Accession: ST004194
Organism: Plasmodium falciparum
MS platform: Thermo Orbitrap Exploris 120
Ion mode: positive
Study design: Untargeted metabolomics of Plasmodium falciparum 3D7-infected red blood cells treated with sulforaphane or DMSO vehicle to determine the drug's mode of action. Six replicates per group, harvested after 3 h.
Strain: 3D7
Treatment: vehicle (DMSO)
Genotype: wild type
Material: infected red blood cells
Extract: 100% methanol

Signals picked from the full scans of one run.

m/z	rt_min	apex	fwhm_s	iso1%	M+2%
605.550	6.29	3.2e5	34	-	-
640.905	6.29	3.1e5	8	-	-
707.542	6.29	3.0e5	17	-	-
794.647	6.29	2.9e5	17	-	-
1014.559	6.29	2.9e5	6	-	-
810.529	6.29	2.8e5	27	-	-
738.507	6.29	2.8e5	40	-	-
734.378	6.29	2.6e5	7	-	-
162.149	6.30	2.0e6	15	9	-
271.075	6.30	1.1e6	8	-	-
356.327	6.30	6.4e5	21	-	-
813.621	6.30	5.8e5	32	49	-
340.246	6.30	4.8e5	27	-	-
667.221	6.30	4.5e5	7	-	-
794.569	6.30	3.7e5	26	-	-
213.094	6.30	2.5e5	15	-	-
811.604	6.32	8.0e5	44	-	-
252.109	6.32	6.9e5	7	-	-
124.039	6.32	5.3e5	11	-	-
772.585	6.32	5.0e5	36	56	-
679.462	6.32	3.4e5	9	-	-
734.625	6.32	3.3e5	31	-	-
636.556	6.32	2.8e5	37	-	-
831.696	6.32	2.6e5	20	-	-
747.609	6.32	2.5e5	40	-	-
253.118	6.32	2.2e5	8	-	-
648.629	6.32	2.2e5	10	-	-
84.510	6.33	2.3e6	13	-	-
775.605	6.33	1.4e6	45	39	-
764.608	6.33	1.1e6	32	-	-
84.622	6.33	1.0e6	49	-	-
471.354	6.33	9.1e5	53	-	-
733.557	6.33	8.9e5	36	-	-
720.555	6.33	7.9e5	38	48	-
756.554	6.33	7.1e5	55	-	-
844.735	6.33	6.1e5	38	39	-
760.641	6.33	6.0e5	15	-	-
184.073	6.33	5.8e5	19	-	-
87.519	6.33	4.5e5	29	-	-
806.570	6.33	4.2e5	49	-	-
